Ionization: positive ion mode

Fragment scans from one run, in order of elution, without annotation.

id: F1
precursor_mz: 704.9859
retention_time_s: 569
mz_values: [704.9922, 702.9610, 702.5103, 702.1402, 701.4948, 701.4496, 643.5054, 610.3738, 445.2796, 424.2963, 407.2335, 351.2278, 334.1841, 283.2564, 273.2044, 266.1631, 209.0856, 80.9470]
intensity_values: [999, 62, 278, 57, 90, 101, 52, 57, 55, 80, 48, 49, 54, 91, 49, 64, 54, 65]

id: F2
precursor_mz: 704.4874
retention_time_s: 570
mz_values: [704.4863, 702.7994, 702.4933, 702.1217, 701.9979, 700.9919, 597.7043, 520.6870, 483.0709, 427.3009, 350.2621, 284.2704, 283.2607, 247.8300, 233.1768, 231.1567, 211.2430, 115.0718]
intensity_values: [999, 68, 85, 63, 90, 44, 49, 46, 50, 50, 44, 80, 110, 52, 43, 50, 55, 46]

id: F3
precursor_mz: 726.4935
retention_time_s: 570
mz_values: [726.4929, 724.5423, 724.0176, 723.7838, 723.5855, 723.4898, 722.8157, 673.1219, 664.4570, 660.4453, 417.2162, 315.6836, 303.1582, 284.1572, 263.2114, 197.0821, 175.1343, 117.0942]
intensity_values: [999, 82, 152, 59, 106, 64, 83, 144, 64, 59, 85, 74, 59, 64, 70, 68, 127, 91]

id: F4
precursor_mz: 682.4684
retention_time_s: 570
mz_values: [682.4679, 680.5391, 680.4995, 679.7186, 679.4556, 679.1359, 660.4476, 645.4391, 445.2728, 433.2924, 426.8426, 401.2223, 283.2610, 251.1900, 233.1714, 148.1058, 123.0367, 101.0520]
intensity_values: [999, 78, 70, 64, 137, 59, 61, 56, 56, 56, 56, 81, 188, 63, 68, 56, 68, 58]

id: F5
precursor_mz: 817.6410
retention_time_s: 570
mz_values: [817.6367, 816.0655, 815.6167, 815.3489, 815.0674, 814.6401, 814.5560, 813.6544, 813.5842, 813.5400, 726.1832, 719.2554, 705.4822, 615.4113, 425.2495, 415.1156, 336.7682, 195.1472]
intensity_values: [999, 95, 178, 54, 166, 59, 164, 52, 92, 53, 57, 45, 41, 43, 45, 43, 57, 44]

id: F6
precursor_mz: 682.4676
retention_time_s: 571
mz_values: [682.4738, 680.4739, 680.0013, 679.5750, 679.4429, 679.3173, 678.9658, 643.5283, 638.1400, 403.2424, 401.2269, 359.2535, 283.2613, 247.8344, 206.1337, 133.0846, 118.0869, 108.0808]
intensity_values: [999, 110, 135, 86, 112, 90, 69, 69, 69, 96, 208, 82, 128, 82, 65, 73, 77, 79]

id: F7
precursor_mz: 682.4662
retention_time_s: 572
mz_values: [682.4641, 680.5650, 680.4987, 680.4562, 679.9884, 679.6362, 679.5681, 679.4769, 641.4017, 403.2545, 401.2329, 369.7443, 319.2255, 283.2659, 252.2469, 233.1742, 213.0788, 175.1345]
intensity_values: [999, 53, 108, 65, 120, 49, 53, 56, 49, 75, 83, 62, 53, 78, 49, 47, 50, 92]

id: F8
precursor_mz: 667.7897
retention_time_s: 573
mz_values: [667.7895, 665.6851, 665.5640, 665.4745, 664.4522, 561.3587, 540.8863, 385.2325, 305.8602, 283.2630, 282.6895, 279.2059, 268.2660, 254.2216, 206.1411, 137.1039, 89.0608, 87.0424]
intensity_values: [999, 91, 323, 102, 98, 98, 85, 105, 85, 105, 80, 78, 82, 78, 80, 118, 111, 98]

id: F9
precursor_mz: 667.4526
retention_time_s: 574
mz_values: [667.4546, 665.5607, 665.4564, 664.4473, 626.9462, 605.5085, 389.2578, 329.7155, 306.2073, 296.2260, 287.1477, 284.2685, 283.2664, 273.1827, 157.1145, 137.1037, 117.0912, 108.0843]
intensity_values: [999, 143, 74, 63, 71, 56, 63, 58, 77, 61, 63, 59, 84, 77, 56, 58, 170, 58]

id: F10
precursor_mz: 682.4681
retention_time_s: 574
mz_values: [682.4729, 680.5461, 680.4778, 679.9694, 679.5453, 679.5030, 679.4580, 663.6210, 633.3500, 440.1643, 439.2671, 324.1535, 284.2649, 283.2660, 214.1568, 175.1377, 131.1029, 117.0904]
intensity_values: [999, 59, 158, 62, 55, 49, 95, 55, 44, 52, 58, 65, 55, 100, 49, 52, 50, 77]

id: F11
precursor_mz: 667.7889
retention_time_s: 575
mz_values: [667.7904, 665.5767, 665.5295, 664.6781, 664.4826, 664.4342, 652.6128, 563.3807, 532.3224, 496.2667, 413.2638, 375.2555, 305.8728, 287.1901, 207.1304, 186.1311, 108.0867, 101.0602]
intensity_values: [999, 195, 136, 61, 80, 58, 92, 76, 54, 75, 61, 61, 117, 70, 59, 54, 92, 88]

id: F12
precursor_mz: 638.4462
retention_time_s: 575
mz_values: [638.4453, 636.4872, 635.4875, 635.4214, 634.0220, 397.9575, 371.2559, 337.2612, 282.2882, 250.2581, 246.0627, 236.2384, 177.0806, 166.0626, 165.0925, 123.0395, 117.0971, 117.0657]
intensity_values: [999, 195, 170, 386, 92, 96, 96, 106, 128, 113, 99, 255, 124, 131, 110, 237, 120, 124]

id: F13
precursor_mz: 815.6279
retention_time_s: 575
mz_values: [815.6239, 813.7195, 813.6700, 813.6003, 812.6309, 811.6815, 760.8380, 760.5092, 541.2399, 532.8436, 477.3213, 413.1648, 380.2409, 369.2034, 297.2904, 297.0190, 263.1682, 239.1393]
intensity_values: [999, 125, 109, 136, 83, 117, 89, 83, 97, 97, 95, 97, 89, 89, 81, 103, 83, 89]

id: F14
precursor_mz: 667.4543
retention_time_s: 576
mz_values: [667.4559, 665.5689, 665.5360, 665.4837, 665.4230, 664.4630, 664.4240, 658.8205, 505.3315, 442.3256, 439.2767, 408.2676, 369.2487, 305.8719, 283.2666, 248.1578, 175.1282, 165.1283]
intensity_values: [999, 80, 80, 62, 58, 73, 106, 43, 52, 40, 37, 46, 56, 39, 88, 50, 42, 41]

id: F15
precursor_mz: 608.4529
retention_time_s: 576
mz_values: [608.4492, 606.5760, 605.5444, 605.4846, 605.4126, 539.4571, 511.3998, 497.2449, 353.2639, 335.3011, 335.2700, 307.3281, 307.1473, 282.2939, 281.2940, 261.1327, 117.0914, 101.0727]
intensity_values: [999, 122, 119, 100, 122, 113, 200, 100, 125, 106, 97, 91, 113, 94, 197, 91, 94, 94]

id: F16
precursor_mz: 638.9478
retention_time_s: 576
mz_values: [638.9482, 636.4543, 635.5400, 621.6025, 569.3798, 545.3562, 518.3318, 449.2537, 425.3820, 284.2715, 283.2509, 216.0974, 197.0782, 136.1196, 127.1518, 122.0652, 111.1125, 81.0736]
intensity_values: [999, 190, 89, 92, 122, 83, 95, 83, 95, 142, 98, 80, 89, 116, 80, 113, 80, 80]

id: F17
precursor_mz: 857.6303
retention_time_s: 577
mz_values: [857.6389, 855.6061, 855.5407, 855.3392, 853.9135, 853.7043, 841.3318, 818.4129, 800.0190, 772.3783, 770.8736, 770.0481, 754.2686, 499.2831, 371.7352, 231.1536, 227.2116, 135.0807]
intensity_values: [999, 65, 60, 50, 60, 72, 54, 50, 64, 55, 54, 50, 50, 52, 50, 52, 52, 47]

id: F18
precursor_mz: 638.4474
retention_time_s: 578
mz_values: [638.4473, 635.5358, 635.4116, 635.1913, 633.9722, 627.4739, 574.1442, 569.3690, 427.3637, 427.0421, 373.0753, 299.2389, 283.2580, 269.2484, 208.0165, 197.1498, 117.0871, 85.1039]
intensity_values: [999, 72, 118, 80, 69, 49, 56, 53, 59, 69, 54, 53, 184, 53, 51, 51, 71, 48]

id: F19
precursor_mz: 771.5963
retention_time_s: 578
mz_values: [771.5930, 769.8303, 769.6225, 769.5692, 768.6609, 768.4931, 763.5572, 716.4949, 712.1573, 706.8018, 690.4629, 609.4714, 500.3581, 485.1975, 436.9895, 401.3531, 363.2513, 249.0546]
intensity_values: [999, 49, 51, 103, 38, 31, 35, 36, 43, 36, 42, 35, 36, 41, 39, 30, 31, 38]

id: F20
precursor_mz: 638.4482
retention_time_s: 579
mz_values: [638.4446, 636.9454, 636.4774, 635.7448, 635.5247, 635.4292, 621.5941, 620.6007, 605.4637, 570.3658, 555.3826, 527.3992, 479.2428, 430.2507, 289.1410, 256.0117, 211.2439, 206.1269]
intensity_values: [999, 57, 104, 71, 100, 98, 57, 155, 57, 77, 61, 59, 71, 67, 57, 65, 69, 59]

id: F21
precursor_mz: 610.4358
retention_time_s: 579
mz_values: [610.4291, 608.8096, 608.5009, 608.4509, 608.4056, 607.9406, 607.5115, 607.4788, 607.4363, 417.2830, 354.2742, 341.3061, 323.1800, 322.1946, 283.2621, 250.1519, 203.0525, 117.0898]
intensity_values: [999, 108, 168, 806, 229, 144, 190, 127, 99, 108, 86, 83, 97, 97, 105, 80, 80, 105]

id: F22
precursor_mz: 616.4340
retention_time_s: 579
mz_values: [616.4335, 558.0167, 540.0056, 477.9900, 475.9964, 413.9749, 393.9716, 351.9626, 331.9531, 329.9601, 311.9473, 290.9262, 289.9444, 287.9489, 267.9406, 246.9202, 245.9386, 243.9418]
intensity_values: [999, 361, 888, 305, 397, 253, 521, 379, 247, 220, 231, 224, 222, 332, 383, 243, 358, 200]

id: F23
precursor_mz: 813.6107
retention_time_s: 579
mz_values: [813.6057, 812.0891, 811.6181, 811.5717, 809.8853, 809.6549, 809.5521, 809.2166, 770.0194, 705.5103, 511.2979, 474.3553, 441.3123, 402.2696, 396.3792, 391.1320, 299.8798, 105.0518]
intensity_values: [999, 61, 58, 61, 181, 63, 180, 87, 59, 61, 59, 54, 78, 59, 54, 59, 61, 58]

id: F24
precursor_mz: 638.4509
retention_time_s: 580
mz_values: [638.4434, 636.4635, 635.4708, 635.4119, 624.6583, 620.6027, 602.5913, 425.1756, 357.2631, 320.3355, 308.2954, 286.8245, 239.0909, 236.2445, 234.1303, 229.1395, 223.0872, 85.0990]
intensity_values: [999, 92, 83, 113, 64, 94, 97, 59, 61, 97, 71, 61, 73, 118, 64, 99, 78, 64]

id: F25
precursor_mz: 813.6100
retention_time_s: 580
mz_values: [813.6056, 811.6297, 811.5784, 809.8931, 809.7590, 809.6122, 809.5271, 809.2116, 784.2711, 733.9802, 609.4826, 557.3556, 530.3717, 443.2264, 441.3231, 297.7010, 291.1520, 101.0968]
intensity_values: [999, 83, 103, 139, 61, 92, 107, 76, 59, 61, 54, 76, 63, 59, 55, 68, 55, 111]

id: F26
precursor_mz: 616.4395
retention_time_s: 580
mz_values: [616.4319, 558.0170, 540.0065, 477.9841, 475.9984, 455.9919, 413.9763, 393.9641, 351.9609, 331.9520, 289.9428, 269.9391, 267.9405, 247.9308, 246.9224, 245.9350, 229.9192, 227.9259]
intensity_values: [999, 186, 559, 196, 202, 283, 242, 376, 201, 270, 287, 267, 151, 163, 174, 329, 284, 216]

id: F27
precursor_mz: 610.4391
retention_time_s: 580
mz_values: [610.4357, 608.5149, 608.4559, 608.1476, 607.9673, 607.5797, 607.5380, 575.0201, 531.3749, 497.3885, 487.2901, 367.1229, 362.6691, 353.2657, 292.1612, 274.9093, 229.1238, 89.0628]
intensity_values: [913, 103, 999, 117, 142, 159, 134, 108, 111, 89, 106, 81, 92, 89, 103, 89, 103, 89]

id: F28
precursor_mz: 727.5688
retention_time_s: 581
mz_values: [727.5678, 725.8117, 725.5823, 725.4960, 725.3651, 724.6212, 723.6599, 723.5579, 678.4633, 610.4432, 518.8358, 482.3351, 417.2204, 411.3760, 319.1844, 293.8756, 283.2507, 109.0706]
intensity_values: [999, 42, 45, 53, 34, 54, 34, 40, 33, 33, 34, 38, 48, 35, 37, 38, 34, 31]

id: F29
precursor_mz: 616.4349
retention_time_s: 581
mz_values: [616.4362, 558.0180, 540.0065, 477.9843, 475.9956, 455.9863, 415.9747, 413.9760, 331.9548, 291.9402, 289.9354, 287.9444, 269.9393, 267.9421, 245.9401, 229.9215, 228.9079, 227.9267]
intensity_values: [999, 254, 825, 290, 236, 310, 211, 321, 316, 242, 263, 269, 221, 380, 391, 292, 246, 285]

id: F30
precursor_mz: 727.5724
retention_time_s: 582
mz_values: [727.5692, 725.5967, 725.5537, 724.8248, 724.6656, 724.5379, 724.4793, 701.8199, 686.4374, 685.4483, 681.9443, 558.1553, 546.8755, 417.2601, 225.0678, 216.1332, 205.1445, 157.1200]
intensity_values: [999, 139, 93, 31, 43, 49, 69, 34, 30, 49, 52, 31, 37, 30, 36, 34, 26, 47]

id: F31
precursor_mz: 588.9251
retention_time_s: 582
mz_values: [588.9257, 587.4142, 587.0563, 586.4977, 586.4421, 586.0525, 585.5771, 585.4996, 558.1060, 558.0241, 557.4014, 331.2220, 310.3139, 289.1798, 277.0998, 227.9243, 218.1082, 80.0558]
intensity_values: [645, 232, 140, 399, 78, 151, 103, 999, 103, 279, 78, 89, 187, 95, 78, 112, 78, 73]

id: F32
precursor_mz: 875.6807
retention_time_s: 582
mz_values: [875.6773, 873.6625, 873.6010, 873.4843, 873.2509, 872.9268, 872.6345, 871.6943, 871.6423, 833.3155, 824.2094, 823.8828, 794.0573, 765.8818, 281.1925, 233.1760, 218.1068, 217.1053]
intensity_values: [999, 103, 83, 63, 47, 63, 79, 67, 52, 47, 67, 73, 44, 48, 51, 50, 47, 64]

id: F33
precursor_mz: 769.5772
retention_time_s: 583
mz_values: [769.5775, 767.6078, 767.5342, 766.6053, 766.1781, 765.8645, 754.6313, 706.1409, 675.7936, 674.4119, 550.3486, 485.2926, 444.3471, 388.7331, 377.9341, 258.1658, 171.1470, 113.0704]
intensity_values: [999, 55, 31, 81, 48, 80, 31, 33, 34, 30, 35, 48, 37, 32, 32, 40, 39, 35]

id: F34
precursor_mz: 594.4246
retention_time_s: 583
mz_values: [594.4160, 591.7371, 591.4033, 516.8239, 454.3205, 434.3021, 423.9426, 421.2409, 313.3020, 307.1522, 283.2589, 279.1764, 245.2393, 243.2109, 207.1440, 123.0432, 87.0431, 85.1028]
intensity_values: [999, 147, 90, 83, 86, 80, 80, 112, 70, 83, 102, 93, 74, 70, 90, 74, 99, 80]

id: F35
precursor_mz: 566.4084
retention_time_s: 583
mz_values: [566.4102, 564.4246, 563.5732, 563.5281, 563.5016, 526.9868, 501.0040, 467.3767, 381.1891, 310.3148, 249.1466, 209.1080, 167.0701, 128.0521, 109.1009, 102.0997, 87.0609, 85.1001]
intensity_values: [999, 81, 79, 67, 49, 49, 57, 53, 55, 69, 103, 61, 57, 57, 61, 49, 67, 57]

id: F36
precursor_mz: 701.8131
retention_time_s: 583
mz_values: [701.8103, 700.1927, 699.5905, 699.5549, 699.4536, 698.5654, 698.4914, 697.9976, 614.0804, 504.3267, 421.3802, 293.1973, 267.1754, 215.1472, 199.1837, 175.1286, 131.1028, 81.0317]
intensity_values: [999, 81, 96, 121, 56, 108, 159, 65, 65, 59, 56, 60, 57, 75, 71, 60, 57, 60]

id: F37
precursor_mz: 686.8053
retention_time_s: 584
mz_values: [686.7984, 684.9763, 684.5417, 683.9809, 683.6068, 683.5378, 683.4730, 682.5098, 678.2352, 620.0164, 438.7846, 407.2283, 403.2458, 270.2189, 234.8344, 193.1420, 157.1198, 117.0913]
intensity_values: [642, 124, 835, 199, 115, 999, 211, 109, 105, 102, 93, 93, 115, 102, 105, 90, 112, 158]

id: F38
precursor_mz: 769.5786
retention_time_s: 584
mz_values: [769.5815, 767.5160, 766.6501, 766.5883, 766.5184, 765.8595, 765.8082, 765.5153, 735.1113, 733.4861, 716.8098, 716.1647, 485.2877, 375.1988, 357.3425, 339.7285, 177.1055, 156.1170]
intensity_values: [999, 159, 112, 210, 163, 173, 132, 291, 122, 139, 119, 129, 203, 132, 142, 119, 108, 108]

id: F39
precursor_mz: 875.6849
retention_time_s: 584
mz_values: [875.6828, 874.1050, 873.6612, 872.5825, 871.7048, 819.0175, 760.1609, 724.8406, 682.7735, 512.6786, 461.2317, 366.0929, 343.2552, 291.0505, 173.0679, 163.0764, 153.0564, 145.9217]
intensity_values: [999, 75, 49, 91, 66, 47, 71, 58, 52, 51, 47, 54, 51, 54, 64, 52, 47, 47]

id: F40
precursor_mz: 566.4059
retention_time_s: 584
mz_values: [566.4108, 564.4529, 563.3380, 549.3291, 546.5626, 459.3239, 311.3196, 307.1796, 282.2791, 264.2709, 224.1318, 215.0376, 214.0088, 173.0757, 169.1952, 162.9096, 151.0509, 142.0616]
intensity_values: [999, 89, 86, 89, 89, 100, 100, 117, 261, 103, 89, 103, 100, 82, 82, 82, 106, 82]

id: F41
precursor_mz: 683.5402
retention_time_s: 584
mz_values: [683.5439, 681.7885, 681.5784, 681.4834, 681.3265, 681.2653, 680.4494, 679.8224, 629.4412, 614.3937, 554.3672, 467.2976, 448.2946, 292.8684, 278.1995, 174.1248, 174.0717, 117.0914]
intensity_values: [999, 53, 41, 50, 34, 31, 41, 31, 32, 42, 38, 41, 31, 36, 31, 33, 31, 39]

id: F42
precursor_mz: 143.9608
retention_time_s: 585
mz_values: [131.9610, 127.9720, 121.9667, 121.9386, 118.9721, 116.9698]
intensity_values: [999, 74, 858, 34, 51, 46]

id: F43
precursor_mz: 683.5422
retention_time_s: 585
mz_values: [683.5432, 681.9544, 681.5208, 680.7879, 679.9624, 573.3027, 473.2897, 447.2902, 427.3102, 403.2431, 304.7082, 298.8643, 216.1463, 179.1086, 175.1292, 117.0910, 115.0772, 87.0791]
intensity_values: [999, 21, 29, 25, 26, 22, 26, 32, 22, 27, 24, 23, 24, 21, 24, 32, 21, 31]

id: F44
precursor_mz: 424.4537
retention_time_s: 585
mz_values: [424.4499, 422.2117, 408.3538, 382.9300, 366.7401, 350.1982, 337.1136, 327.2832, 315.8182, 305.7344, 257.0311, 235.0909, 228.1696, 199.1775, 192.1100, 181.0809, 142.1072, 97.0992]
intensity_values: [999, 97, 43, 47, 51, 45, 45, 75, 54, 43, 56, 45, 41, 56, 52, 64, 71, 52]

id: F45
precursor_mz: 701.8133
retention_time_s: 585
mz_values: [701.8062, 699.9586, 699.5706, 698.5327, 691.6616, 671.1817, 638.9531, 570.1819, 417.1414, 325.2415, 313.2545, 267.1677, 244.1683, 241.7909, 233.0774, 177.1177, 147.1053, 137.1071]
intensity_values: [999, 235, 251, 160, 112, 116, 133, 150, 112, 116, 126, 116, 187, 116, 119, 109, 112, 116]

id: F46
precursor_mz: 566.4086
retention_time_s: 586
mz_values: [566.4138, 563.5558, 563.4749, 546.5930, 546.5220, 447.1758, 344.3092, 311.3202, 293.1772, 283.2793, 282.2708, 280.1218, 264.2659, 210.1113, 209.1208, 191.1044, 141.0732, 85.0984]
intensity_values: [999, 297, 265, 151, 297, 178, 146, 189, 173, 140, 162, 205, 329, 151, 211, 184, 173, 162]

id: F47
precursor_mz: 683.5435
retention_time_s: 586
mz_values: [683.5437, 682.0036, 681.9462, 681.7867, 681.5958, 681.5295, 681.4572, 681.3964, 679.4512, 659.4855, 447.2958, 409.7637, 302.2305, 273.1856, 229.1394, 175.1298, 139.1552, 117.0935]
intensity_values: [999, 43, 34, 31, 33, 81, 37, 37, 40, 28, 34, 29, 29, 44, 28, 34, 29, 42]

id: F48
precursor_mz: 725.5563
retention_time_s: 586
mz_values: [725.5525, 723.5646, 722.7169, 721.6635, 720.5099, 685.4365, 684.1678, 640.9498, 612.3989, 545.8829, 476.8178, 445.3028, 423.2261, 373.9251, 353.2637, 342.2159, 214.1073, 97.0670]
intensity_values: [999, 73, 103, 50, 51, 164, 56, 51, 51, 60, 55, 61, 51, 53, 65, 61, 51, 48]

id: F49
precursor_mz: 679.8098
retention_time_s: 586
mz_values: [678.1336, 677.7933, 677.4584, 677.1216, 676.4562, 594.4398, 583.9117, 574.8597, 561.4528, 487.3300, 387.2686, 341.0937, 273.1758, 267.1191, 157.1087, 115.0697, 81.0361, 77.0410]
intensity_values: [483, 999, 677, 365, 892, 462, 408, 516, 430, 623, 376, 365, 795, 387, 623, 483, 354, 398]

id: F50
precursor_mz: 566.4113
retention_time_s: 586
mz_values: [566.4102, 564.4631, 563.5735, 563.5109, 563.4567, 546.6700, 546.5302, 299.1084, 284.3205, 282.2751, 264.2657, 211.1235, 195.1407, 136.0475, 133.0853, 130.1005, 123.1259, 117.0885]
intensity_values: [999, 165, 95, 92, 193, 101, 147, 92, 107, 196, 187, 92, 153, 98, 89, 110, 89, 104]

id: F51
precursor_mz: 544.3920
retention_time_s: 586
mz_values: [544.3965, 541.4489, 510.0772, 408.0785, 344.0194, 343.1704, 299.1260, 270.1250, 251.0916, 221.1414, 193.0175, 181.0819, 179.0161, 169.0986, 149.0786, 126.0603, 113.1388, 101.0714]
intensity_values: [999, 95, 82, 82, 72, 88, 95, 124, 75, 75, 124, 72, 108, 72, 91, 72, 82, 95]

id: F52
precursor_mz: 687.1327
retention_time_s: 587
mz_values: [687.1324, 685.5628, 685.5275, 685.4760, 684.5510, 684.4818, 683.9869, 683.5437, 683.4789, 525.3323, 523.3618, 365.2964, 351.2141, 344.8975, 248.1717, 117.0881, 103.0787, 99.0795]
intensity_values: [999, 298, 187, 96, 488, 341, 401, 718, 530, 92, 81, 83, 68, 68, 77, 90, 100, 68]

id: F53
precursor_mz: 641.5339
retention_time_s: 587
mz_values: [641.5324, 639.9691, 639.5144, 638.9445, 638.4588, 638.1694, 637.9818, 623.5222, 622.6063, 584.6721, 489.2756, 379.7422, 362.2434, 353.2217, 323.1477, 301.6986, 142.9956, 115.9595]
intensity_values: [999, 99, 562, 150, 94, 93, 73, 45, 83, 62, 48, 51, 45, 51, 57, 65, 59, 65]

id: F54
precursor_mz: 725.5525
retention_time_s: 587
mz_values: [725.5516, 723.9032, 723.5050, 722.2157, 686.8046, 686.4357, 608.4160, 465.6539, 438.7874, 438.2846, 367.2547, 362.7494, 344.2230, 333.7438, 301.1033, 284.2396, 216.1709, 205.1409]
intensity_values: [999, 49, 49, 69, 59, 88, 49, 50, 50, 50, 50, 54, 52, 50, 50, 68, 47, 57]

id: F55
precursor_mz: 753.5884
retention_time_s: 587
mz_values: [753.5812, 751.6189, 751.5754, 751.4962, 751.3718, 751.1738, 750.8364, 750.5078, 750.1772, 750.0120, 749.5077, 707.7201, 502.3215, 455.0567, 392.3253, 367.9239, 248.1584, 157.1213]
intensity_values: [999, 61, 133, 152, 61, 187, 270, 596, 412, 83, 87, 71, 55, 57, 55, 59, 57, 54]

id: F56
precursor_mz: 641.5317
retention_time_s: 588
mz_values: [641.5316, 639.9533, 639.5170, 639.4539, 638.9410, 638.6835, 638.4500, 638.1935, 638.0951, 637.9859, 637.9211, 343.0835, 299.8632, 285.1922, 245.1454, 207.0971, 177.1186, 115.0756]
intensity_values: [999, 110, 300, 207, 45, 44, 29, 25, 35, 40, 38, 42, 32, 26, 24, 33, 26, 24]

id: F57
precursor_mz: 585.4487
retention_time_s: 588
mz_values: [585.4507, 583.4923, 583.3806, 583.2694, 558.0263, 529.3850, 491.4467, 466.9027, 349.2056, 341.1954, 308.9730, 249.1149, 187.0138, 180.0400, 179.0401, 173.0635, 135.1180, 80.9493]
intensity_values: [999, 300, 49, 82, 58, 75, 46, 72, 57, 44, 44, 46, 44, 50, 47, 46, 49, 46]

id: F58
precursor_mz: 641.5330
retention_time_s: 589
mz_values: [641.5332, 639.9526, 639.7622, 639.5131, 639.4594, 639.2926, 638.9552, 638.6002, 638.4406, 638.1772, 638.1078, 637.9757, 585.4459, 551.0833, 457.3138, 354.7428, 209.0280, 81.0329]
intensity_values: [999, 99, 16, 276, 151, 10, 12, 10, 57, 16, 20, 19, 19, 10, 13, 11, 10, 13]

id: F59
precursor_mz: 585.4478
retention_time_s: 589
mz_values: [585.4509, 583.4990, 583.4506, 582.4056, 563.1848, 558.0159, 530.3890, 458.0209, 349.2827, 338.1947, 335.1873, 299.1072, 290.9166, 284.2383, 239.0868, 193.0522, 171.0002, 137.0574]
intensity_values: [999, 174, 25, 28, 36, 41, 53, 34, 25, 28, 25, 40, 24, 34, 28, 25, 25, 30]

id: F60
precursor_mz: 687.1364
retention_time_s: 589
mz_values: [687.1354, 685.6304, 685.5547, 685.4390, 685.3817, 685.1411, 684.9853, 684.5485, 684.4763, 683.9811, 683.5396, 683.4811, 629.7574, 603.4131, 390.3134, 347.2270, 271.1392, 176.7879]
intensity_values: [999, 82, 317, 395, 78, 80, 106, 329, 253, 450, 553, 429, 68, 70, 97, 89, 74, 85]

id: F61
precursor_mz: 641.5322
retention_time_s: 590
mz_values: [641.5325, 639.9587, 639.5171, 639.4534, 638.4810, 638.4113, 638.1694]
intensity_values: [999, 57, 337, 108, 18, 13, 17]

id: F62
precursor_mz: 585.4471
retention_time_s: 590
mz_values: [585.4503, 583.4821, 583.4005, 583.2742, 558.0193, 529.3710, 476.0035, 455.9683, 405.9019, 310.3010, 281.2943, 253.1151, 232.1019, 217.1036, 190.9011, 177.1169, 158.9612, 89.0628]
intensity_values: [999, 166, 78, 67, 52, 49, 54, 49, 47, 47, 47, 47, 47, 85, 51, 49, 62, 47]

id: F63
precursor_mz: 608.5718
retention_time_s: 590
mz_values: [608.5723, 606.5962, 606.3958, 605.4327, 590.5657, 581.5838, 580.5762, 537.2988, 474.3746, 380.3121, 353.2289, 352.3373, 306.2865, 284.2693, 283.2822, 283.2445, 282.2804, 123.0467]
intensity_values: [470, 111, 57, 125, 154, 100, 238, 57, 55, 64, 75, 136, 68, 55, 554, 55, 999, 64]

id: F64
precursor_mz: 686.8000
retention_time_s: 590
mz_values: [686.8025, 684.9946, 684.5510, 684.4866, 683.9785, 683.5421, 683.4809, 671.2025, 630.5494, 545.8941, 507.3601, 409.7459, 390.3081, 363.9132, 341.2942, 186.1192, 173.0837, 168.0390]
intensity_values: [999, 78, 316, 203, 502, 688, 514, 70, 164, 60, 62, 60, 483, 93, 66, 60, 72, 80]

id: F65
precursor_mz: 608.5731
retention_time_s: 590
mz_values: [608.5682, 606.6205, 606.5827, 605.5435, 597.4590, 591.5586, 590.5682, 586.0770, 581.5823, 580.5729, 552.2565, 370.3437, 353.3298, 352.3327, 284.2873, 283.2817, 282.2795, 81.0349]
intensity_values: [430, 65, 105, 53, 46, 65, 105, 59, 56, 124, 52, 102, 47, 140, 69, 95, 999, 73]

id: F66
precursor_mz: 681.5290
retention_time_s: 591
mz_values: [681.5320, 679.6013, 679.4880, 679.3210, 629.7745, 622.4140, 559.6684, 525.3488, 496.3294, 468.3174, 467.2996, 438.7830, 438.2858, 371.2400, 238.1546, 166.1251, 117.0912, 81.0321]
intensity_values: [999, 109, 57, 54, 69, 50, 55, 90, 72, 69, 65, 75, 90, 63, 49, 50, 68, 52]

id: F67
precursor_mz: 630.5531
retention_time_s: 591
mz_values: [630.5568, 628.4252, 628.3317, 627.4139, 627.2470, 627.1666, 614.6807, 394.1583, 345.2366, 295.1551, 283.2709, 281.1295, 280.1947, 235.2184, 217.1115, 203.0514, 165.0890, 113.1327]
intensity_values: [999, 98, 72, 232, 88, 70, 80, 72, 100, 136, 124, 80, 72, 72, 67, 82, 88, 75]

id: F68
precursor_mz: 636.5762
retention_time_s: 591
mz_values: [636.5794, 634.7826, 634.5436, 634.4404, 634.0959, 633.7732, 633.5496, 633.5156, 633.4301, 621.5521, 620.5556, 619.5496, 465.1064, 369.3864, 311.3269, 310.2381, 213.1061, 175.1295]
intensity_values: [886, 634, 313, 278, 686, 660, 408, 374, 443, 295, 400, 999, 269, 730, 278, 295, 252, 530]

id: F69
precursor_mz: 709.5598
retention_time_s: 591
mz_values: [709.5612, 707.9643, 707.4827, 707.1373, 706.9996, 706.4886, 706.1375, 705.9902, 705.4814, 594.9010, 589.1528, 524.3071, 471.1618, 332.9033, 325.2350, 251.1244, 247.8347, 215.1478]
intensity_values: [999, 102, 125, 136, 148, 212, 53, 77, 51, 56, 59, 54, 51, 53, 69, 59, 62, 67]

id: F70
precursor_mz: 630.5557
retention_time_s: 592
mz_values: [630.5573, 628.4109, 627.6881, 627.5113, 627.4081, 429.2911, 371.3430, 371.1989, 347.2010, 327.1234, 317.1734, 284.7278, 277.1822, 259.0255, 144.9871, 133.0882, 113.1324, 107.0726]
intensity_values: [999, 116, 89, 215, 127, 96, 120, 110, 92, 106, 127, 89, 86, 89, 89, 92, 144, 116]

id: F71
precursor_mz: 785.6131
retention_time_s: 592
mz_values: [785.6111, 784.0689, 783.8464, 783.6127, 783.5665, 783.5291, 783.0184, 782.6282, 782.0859, 731.4870, 705.4899, 650.5654, 461.0600, 271.0717, 241.1388, 215.1237, 201.0819, 101.0732]
intensity_values: [999, 115, 131, 122, 112, 67, 64, 56, 79, 71, 90, 59, 53, 57, 53, 57, 62, 56]

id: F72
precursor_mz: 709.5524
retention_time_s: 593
mz_values: [709.5602, 707.5520, 707.4441, 706.9932, 706.8288, 706.4766, 706.1537, 705.9835, 705.8238, 705.2507, 697.1982, 687.1241, 611.4126, 542.3576, 401.2369, 135.1251, 130.1031, 109.0896]
intensity_values: [999, 534, 170, 111, 139, 187, 244, 190, 190, 119, 97, 133, 111, 142, 199, 116, 108, 105]

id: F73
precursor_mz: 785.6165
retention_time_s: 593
mz_values: [785.6132, 784.0527, 783.8519, 783.0555, 782.6452, 781.6364, 738.5404, 735.5084, 726.8293, 667.8433, 585.3398, 567.0012, 447.2493, 415.2386, 315.0654, 299.2954, 221.0770, 176.7954]
intensity_values: [999, 76, 52, 64, 48, 61, 64, 69, 55, 48, 59, 64, 54, 47, 47, 55, 43, 50]

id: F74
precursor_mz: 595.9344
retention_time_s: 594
mz_values: [595.9264, 594.4181, 594.3795, 579.4730, 507.2812, 467.5084, 439.3527, 410.0885, 368.3158, 342.7834, 283.2634, 283.1675, 263.0029, 244.9921, 225.2192, 173.0632, 125.0224, 119.0881]
intensity_values: [999, 222, 135, 107, 103, 123, 115, 99, 103, 99, 107, 119, 95, 127, 119, 95, 95, 111]
